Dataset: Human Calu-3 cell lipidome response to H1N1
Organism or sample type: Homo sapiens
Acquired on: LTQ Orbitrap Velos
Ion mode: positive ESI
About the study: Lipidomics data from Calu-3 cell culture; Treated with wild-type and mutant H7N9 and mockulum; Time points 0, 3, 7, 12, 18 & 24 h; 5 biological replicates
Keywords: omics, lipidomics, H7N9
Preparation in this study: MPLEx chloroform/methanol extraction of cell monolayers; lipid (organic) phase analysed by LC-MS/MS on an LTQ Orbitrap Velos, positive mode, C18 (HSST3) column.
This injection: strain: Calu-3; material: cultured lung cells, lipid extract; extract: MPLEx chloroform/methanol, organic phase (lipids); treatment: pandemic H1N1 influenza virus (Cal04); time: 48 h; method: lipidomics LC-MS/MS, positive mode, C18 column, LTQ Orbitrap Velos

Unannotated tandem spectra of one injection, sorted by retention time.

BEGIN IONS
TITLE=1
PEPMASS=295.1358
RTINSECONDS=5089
278.099 8
277.191 100
263.267 9
259.232 7
254.019 4
253.069 11
252.184 5
251.114 3
249.199 7
239.177 9
237.103 14
235.963 3
235.045 20
225.196 4
224.243 2
221.189 7
211.154 3
209.164 5
207.090 8
191.126 3
181.093 3
179.088 4
177.149 3
175.124 2
161.185 2
159.061 3
157.132 3
151.189 2
149.133 3
139.156 3
137.112 4
135.043 4
123.159 3
END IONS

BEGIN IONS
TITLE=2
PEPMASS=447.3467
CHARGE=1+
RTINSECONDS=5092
431.083 3
430.319 5
429.389 11
389.109 7
387.119 3
307.224 31
289.105 100
287.791 5
149.077 9
85.068 9
END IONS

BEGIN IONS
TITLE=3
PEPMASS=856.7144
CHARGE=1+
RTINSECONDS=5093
847.812 2
838.981 6
798.874 2
797.731 2
588.473 2
183.981 100
END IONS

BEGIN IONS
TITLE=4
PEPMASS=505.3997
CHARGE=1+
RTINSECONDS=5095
505.396 100
497.475 2
496.793 22
491.419 3
489.124 4
488.284 21
487.402 80
482.716 3
478.366 2
475.465 4
473.273 6
471.743 3
469.209 5
462.700 6
461.336 9
449.530 3
447.236 14
446.181 4
445.051 19
443.009 3
433.245 4
431.148 7
420.201 3
419.415 2
411.079 3
402.979 3
393.358 2
387.873 3
386.762 4
378.183 2
336.196 2
333.236 2
314.976 3
311.050 2
233.222 3
221.149 4
END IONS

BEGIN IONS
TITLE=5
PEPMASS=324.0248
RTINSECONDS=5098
307.020 3
306.222 17
305.223 24
292.182 3
288.017 3
280.274 4
277.230 3
268.219 11
266.919 2
265.961 3
264.957 36
263.974 100
263.031 10
261.055 4
239.021 2
225.230 3
210.950 2
165.178 3
151.982 2
149.031 2
END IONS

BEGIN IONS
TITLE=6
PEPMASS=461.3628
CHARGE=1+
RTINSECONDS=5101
459.268 19
444.976 9
444.232 38
443.114 100
433.387 8
425.388 14
419.255 40
418.133 9
417.239 16
415.399 8
411.449 8
405.384 9
404.277 14
403.228 57
402.223 27
400.993 80
399.317 13
387.355 15
386.451 9
384.276 9
376.098 12
373.443 23
363.435 9
355.380 7
343.300 10
329.100 7
321.187 14
307.242 22
303.155 32
289.125 60
269.144 15
234.141 9
223.184 9
178.052 7
155.137 21
149.105 10
END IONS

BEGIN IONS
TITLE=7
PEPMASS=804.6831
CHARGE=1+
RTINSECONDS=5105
795.757 4
787.671 22
786.565 27
782.287 3
761.550 9
747.347 3
745.543 5
744.848 6
743.864 10
730.410 3
728.384 3
704.324 3
703.548 5
670.330 4
663.624 10
658.948 6
656.599 3
618.284 4
617.511 3
605.391 3
591.488 16
560.692 3
548.602 4
547.216 5
520.547 4
512.551 3
478.756 3
473.477 3
443.409 3
406.362 5
370.182 6
351.217 3
321.121 3
186.168 4
185.044 7
183.975 100
END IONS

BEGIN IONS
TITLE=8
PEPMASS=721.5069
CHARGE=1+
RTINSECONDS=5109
713.135 5
712.501 6
704.586 8
703.568 77
702.919 20
694.502 5
689.496 5
685.751 5
683.070 8
679.729 5
678.996 4
677.057 12
665.347 8
663.366 14
661.462 24
649.363 4
648.061 5
645.636 6
636.263 11
620.156 4
613.574 4
595.512 12
594.596 8
593.478 6
591.381 4
577.483 6
567.590 5
562.058 9
537.723 5
533.481 10
497.458 4
467.435 5
397.306 6
327.312 4
325.148 5
184.050 100
END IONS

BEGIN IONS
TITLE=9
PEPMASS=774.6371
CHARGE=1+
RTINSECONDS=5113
765.650 7
757.678 8
756.522 20
742.292 2
731.879 3
730.889 6
728.900 2
714.601 3
712.316 2
711.275 3
700.499 4
699.876 2
670.767 3
657.881 2
634.026 5
584.876 2
530.606 2
523.444 3
518.105 2
500.661 3
497.299 2
495.559 2
446.677 3
185.196 3
184.054 100
END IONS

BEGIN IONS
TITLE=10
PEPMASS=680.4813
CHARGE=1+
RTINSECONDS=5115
665.533 12
663.558 72
662.391 100
650.238 13
648.341 8
645.594 11
644.515 6
638.450 7
637.603 8
636.104 8
624.459 17
623.603 7
622.045 22
621.202 17
620.300 41
617.315 12
608.479 7
606.721 7
595.260 22
584.283 6
582.990 6
577.175 7
567.592 7
553.522 6
535.261 12
522.364 6
512.902 9
498.561 6
480.568 9
433.203 6
379.295 10
335.068 13
321.160 11
309.318 10
227.251 5
174.923 6
END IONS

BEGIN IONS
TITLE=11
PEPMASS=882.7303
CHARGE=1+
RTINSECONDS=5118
873.592 8
865.565 10
864.793 50
850.852 14
846.688 9
841.657 7
825.782 10
824.627 14
823.736 81
822.690 61
807.576 8
797.768 44
783.303 8
771.077 10
759.219 7
750.555 11
683.212 11
646.257 7
627.564 10
626.380 7
625.701 12
620.297 8
616.540 18
609.747 11
600.455 30
599.621 31
598.720 10
592.439 10
524.527 8
517.504 14
509.444 8
504.543 22
464.492 10
442.188 7
238.128 7
184.083 100
END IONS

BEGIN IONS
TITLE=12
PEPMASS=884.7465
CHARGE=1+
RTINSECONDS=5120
876.060 9
868.660 7
867.784 54
866.801 83
856.797 6
849.524 10
842.527 10
827.433 7
826.683 33
825.640 18
824.530 21
823.889 9
810.477 7
798.553 11
782.899 8
765.680 7
720.590 6
712.709 6
701.795 6
698.363 9
654.599 8
629.724 7
628.427 8
627.636 11
615.445 7
602.652 25
601.692 12
600.493 7
592.508 13
559.262 6
537.207 7
504.533 10
491.462 6
478.414 7
405.469 6
183.956 100
END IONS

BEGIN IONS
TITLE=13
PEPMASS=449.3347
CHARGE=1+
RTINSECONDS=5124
447.249 10
440.504 18
435.029 7
432.349 32
431.428 100
418.423 8
415.474 10
413.257 14
408.067 15
407.205 16
406.326 28
405.232 21
391.945 9
391.134 94
390.326 52
389.118 92
387.247 11
379.348 8
377.238 7
363.975 14
361.229 10
347.299 10
339.040 7
313.106 8
309.261 17
291.268 12
290.071 26
289.027 27
272.991 7
208.177 7
179.124 17
155.957 7
142.098 10
141.091 12
137.090 9
99.086 10
END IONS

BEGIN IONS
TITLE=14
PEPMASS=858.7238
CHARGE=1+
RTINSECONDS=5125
853.086 2
850.531 2
841.787 19
840.790 22
832.661 2
829.870 5
823.847 2
822.605 2
818.887 4
814.654 3
810.517 4
801.124 6
799.913 10
798.526 11
783.908 2
774.011 2
768.664 3
756.855 2
728.582 2
709.399 2
701.642 4
675.685 3
635.644 3
613.030 3
576.700 2
573.464 4
389.104 2
326.334 2
186.127 4
185.049 11
183.992 100
END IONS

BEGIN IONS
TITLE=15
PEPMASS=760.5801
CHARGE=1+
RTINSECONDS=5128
751.076 3
743.472 16
742.550 18
725.699 3
724.883 6
715.103 2
703.075 5
702.350 6
701.320 5
700.364 11
698.144 2
676.157 4
675.371 3
648.346 3
619.658 5
606.576 2
547.342 14
505.151 13
504.171 7
503.143 6
430.997 4
429.998 5
429.102 3
340.995 2
283.077 3
282.115 3
281.091 9
185.048 2
183.997 100
END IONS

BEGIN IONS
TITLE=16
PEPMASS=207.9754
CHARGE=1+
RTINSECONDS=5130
205.058 24
190.984 56
190.238 24
166.091 17
162.049 21
151.133 100
148.181 77
124.114 28
97.128 14
95.085 39
85.989 24
END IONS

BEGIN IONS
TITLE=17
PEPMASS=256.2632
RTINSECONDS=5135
239.188 51
238.206 100
229.112 8
228.255 12
221.198 15
214.238 35
213.109 4
210.187 13
209.122 3
198.141 27
197.104 10
196.153 38
182.157 9
179.134 4
177.195 3
173.180 2
171.043 3
168.201 13
164.038 5
158.111 9
156.047 3
154.203 6
150.023 4
123.061 7
118.108 2
111.129 2
106.997 3
END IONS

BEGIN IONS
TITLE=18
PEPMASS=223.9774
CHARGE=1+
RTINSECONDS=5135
223.978 100
207.976 5
206.975 1
196.966 5
END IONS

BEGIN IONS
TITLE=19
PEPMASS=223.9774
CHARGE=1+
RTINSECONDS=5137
207.103 49
206.132 82
180.907 100
171.930 18
164.088 83
161.084 74
101.027 13
END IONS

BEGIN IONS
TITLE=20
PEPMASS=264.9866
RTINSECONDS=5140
264.987 53
247.972 4
224.979 33
223.978 77
222.976 100
221.992 7
END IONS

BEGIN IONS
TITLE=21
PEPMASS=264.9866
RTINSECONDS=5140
248.118 11
247.175 100
246.203 6
229.226 4
223.968 4
223.074 8
221.274 2
219.174 10
211.246 2
209.163 2
208.083 3
207.164 14
205.986 5
205.000 34
201.896 4
201.114 3
185.213 3
181.031 9
169.152 3
165.126 4
163.150 3
161.188 2
153.184 3
149.045 7
139.060 3
137.116 2
131.075 3
119.120 3
99.117 3
81.063 3
END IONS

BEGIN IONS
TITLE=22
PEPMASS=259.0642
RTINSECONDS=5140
259.065 100
222.970 1
217.018 10
199.107 1
175.110 1
156.960 5
116.968 1
114.913 5
113.915 1
END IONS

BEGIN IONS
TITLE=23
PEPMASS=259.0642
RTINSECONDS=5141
255.936 6
242.174 40
241.119 100
231.182 25
223.094 9
218.006 5
217.042 62
216.022 17
213.125 31
204.187 9
203.053 4
201.088 26
199.142 56
198.222 33
195.174 8
193.033 6
191.171 4
189.160 41
185.172 22
181.095 4
179.160 4
177.095 16
175.191 27
172.949 9
165.062 6
159.106 10
157.182 28
147.075 10
145.113 5
131.009 6
129.088 16
121.094 7
119.149 5
107.080 5
90.113 22
57.920 5
END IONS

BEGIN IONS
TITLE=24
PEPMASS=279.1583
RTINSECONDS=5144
279.155 100
262.115 5
261.210 37
259.091 2
238.038 1
237.129 3
235.172 1
233.127 3
219.076 6
217.189 3
185.190 2
179.120 2
153.192 2
149.154 2
134.981 4
129.144 2
122.957 1
END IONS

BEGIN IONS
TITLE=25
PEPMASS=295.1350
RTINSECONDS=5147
277.212 100
267.146 6
263.243 12
259.225 9
253.034 12
252.166 3
251.171 2
249.240 16
238.824 3
237.114 17
236.028 5
235.202 23
221.167 3
219.142 5
213.116 3
209.131 3
207.118 6
203.196 2
197.232 8
193.094 6
191.113 2
181.090 3
179.083 7
177.152 4
169.184 4
167.076 3
165.077 2
159.103 2
151.095 4
147.078 2
137.146 5
81.052 2
END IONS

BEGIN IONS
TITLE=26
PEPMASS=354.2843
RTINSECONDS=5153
337.280 74
336.196 100
318.220 19
316.237 14
311.723 33
310.264 15
308.092 21
297.268 7
296.130 17
295.037 18
294.179 37
291.124 4
290.095 5
279.821 8
273.098 8
272.221 4
267.076 19
265.133 10
258.135 5
255.254 5
240.085 5
238.063 8
225.994 4
223.130 8
220.223 8
219.139 7
215.050 8
195.008 4
192.029 6
184.036 6
175.037 65
151.146 4
150.168 4
124.866 8
118.161 5
97.113 4
END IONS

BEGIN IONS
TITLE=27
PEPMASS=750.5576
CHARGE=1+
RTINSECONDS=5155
729.040 2
572.062 2
400.997 25
399.994 11
398.993 11
390.915 2
387.291 6
361.270 3
339.099 2
316.902 7
220.198 2
186.078 7
185.077 21
184.073 100
133.087 3
127.064 2
114.142 2
112.965 2
93.057 2
END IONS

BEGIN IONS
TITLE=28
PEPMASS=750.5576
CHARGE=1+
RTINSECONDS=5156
733.576 11
732.655 56
731.884 52
725.207 7
715.479 12
714.818 21
708.575 8
707.597 13
706.720 9
704.640 11
693.017 13
691.914 100
690.314 60
688.686 7
687.415 7
680.665 7
665.083 14
663.594 8
662.692 7
609.562 11
608.224 7
599.349 7
592.552 7
591.598 14
561.633 10
511.512 8
507.418 7
494.592 7
486.307 8
392.237 13
390.281 20
365.180 7
364.273 19
325.375 7
184.988 13
183.938 68
END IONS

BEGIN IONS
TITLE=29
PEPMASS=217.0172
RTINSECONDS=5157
202.156 10
199.136 34
189.045 6
181.149 33
175.175 9
173.061 57
161.019 12
159.101 7
157.970 62
157.099 100
155.122 57
END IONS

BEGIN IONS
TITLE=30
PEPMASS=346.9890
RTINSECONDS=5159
334.136 17
330.356 12
329.331 100
319.378 23
314.189 18
311.042 34
305.021 10
304.108 9
303.291 33
301.102 11
300.163 17
292.276 10
290.234 10
288.092 33
287.188 56
286.159 22
285.179 22
275.298 17
273.284 11
265.107 7
255.205 6
253.204 17
245.995 11
243.306 12
239.293 17
234.744 8
233.092 16
220.187 13
206.252 12
205.162 9
187.103 25
179.161 6
176.827 7
151.124 12
122.126 10
109.100 7
END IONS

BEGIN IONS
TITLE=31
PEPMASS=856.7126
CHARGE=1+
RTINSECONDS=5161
839.925 2
839.058 6
838.236 4
826.850 2
600.659 2
599.760 2
184.029 100
END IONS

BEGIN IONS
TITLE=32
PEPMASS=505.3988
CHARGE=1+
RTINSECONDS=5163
496.589 24
489.036 7
488.244 32
487.362 100
477.884 5
473.291 4
463.320 10
462.305 12
461.275 5
459.371 4
448.226 4
447.285 23
446.246 13
445.315 37
444.331 5
443.295 5
431.332 5
428.473 4
425.327 6
420.275 10
412.664 5
411.175 5
409.227 4
393.243 4
391.376 4
387.158 9
378.201 4
362.905 4
345.100 4
337.279 4
335.407 4
331.065 4
323.228 5
321.289 6
253.097 4
179.130 6
END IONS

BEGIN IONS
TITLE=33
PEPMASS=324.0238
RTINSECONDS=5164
322.358 3
307.188 5
306.284 17
305.299 10
295.313 5
292.145 3
282.143 4
281.114 4
280.120 2
279.342 2
278.178 3
277.243 3
273.334 2
265.016 43
263.975 100
261.226 3
252.993 4
240.120 2
238.972 2
225.118 2
212.140 2
208.052 2
END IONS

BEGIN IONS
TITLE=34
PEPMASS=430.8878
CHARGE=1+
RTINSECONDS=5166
413.267 4
343.091 2
320.917 100
318.915 50
311.375 3
210.941 4
208.923 9
END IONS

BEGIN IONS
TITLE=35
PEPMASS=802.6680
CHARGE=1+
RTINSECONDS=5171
793.771 7
787.149 5
785.500 3
784.599 16
770.700 3
766.965 6
759.187 4
750.366 3
748.536 2
742.505 13
735.690 3
725.610 3
723.271 2
718.555 5
712.696 3
690.675 3
672.575 2
646.371 2
614.408 2
602.505 3
591.417 3
574.661 3
546.394 2
504.601 3
487.384 3
310.256 2
283.250 4
183.977 100
END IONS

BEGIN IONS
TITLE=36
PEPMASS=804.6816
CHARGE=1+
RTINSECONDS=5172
787.593 16
786.719 30
786.035 10
781.106 3
767.868 4
766.135 3
762.388 4
750.531 3
748.525 4
746.911 5
745.512 14
744.604 13
733.934 3
732.194 4
726.882 2
716.555 4
706.669 2
690.611 4
686.532 4
619.577 5
591.482 9
580.270 2
576.093 5
574.542 3
568.359 7
566.595 8
562.251 4
548.443 2
547.157 7
521.284 6
508.541 3
471.178 2
410.864 3
329.395 4
291.036 4
184.004 100
END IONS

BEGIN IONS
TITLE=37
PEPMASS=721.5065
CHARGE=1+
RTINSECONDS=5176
705.760 5
704.621 21
703.678 60
702.683 16
694.672 6
693.380 4
686.340 6
685.344 12
679.174 4
678.522 5
677.882 7
664.361 10
663.343 14
662.448 4
661.470 34
660.526 6
658.282 14
637.772 5
607.323 4
595.474 11
594.565 4
580.461 4
579.375 5
552.454 4
488.498 4
486.276 4
485.289 4
479.272 6
465.359 10
452.303 4
405.151 4
397.278 9
391.376 4
381.224 6
373.290 12
183.990 100
END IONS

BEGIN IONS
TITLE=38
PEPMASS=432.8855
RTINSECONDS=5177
416.297 3
415.240 16
414.332 3
373.166 3
322.926 82
320.924 100
318.923 14
210.937 10
208.914 8
END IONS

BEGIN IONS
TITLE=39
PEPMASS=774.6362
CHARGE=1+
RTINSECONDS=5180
769.396 2
765.934 3
757.626 21
756.669 23
750.071 2
738.700 3
731.918 7
731.309 5
730.677 2
717.049 3
716.126 6
714.594 7
700.491 4
698.600 2
697.673 2
686.636 2
634.063 4
592.661 3
586.436 3
574.690 3
560.886 2
547.382 4
546.717 3
517.554 2
497.242 2
464.437 2
360.230 3
184.947 3
184.005 100
END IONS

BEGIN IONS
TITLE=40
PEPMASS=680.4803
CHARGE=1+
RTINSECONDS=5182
672.035 9
664.161 5
663.443 100
662.423 93
659.076 5
654.621 7
650.471 9
648.427 8
644.658 8
640.438 9
638.326 7
637.449 7
636.662 16
635.268 9
624.561 29
622.998 8
622.249 24
620.570 15
619.870 29
608.397 12
607.687 5
603.671 5
595.286 9
582.124 5
567.483 6
532.417 9
520.308 7
492.376 10
451.477 10
429.010 6
409.100 8
383.292 5
351.180 6
325.234 6
318.328 6
221.106 6
END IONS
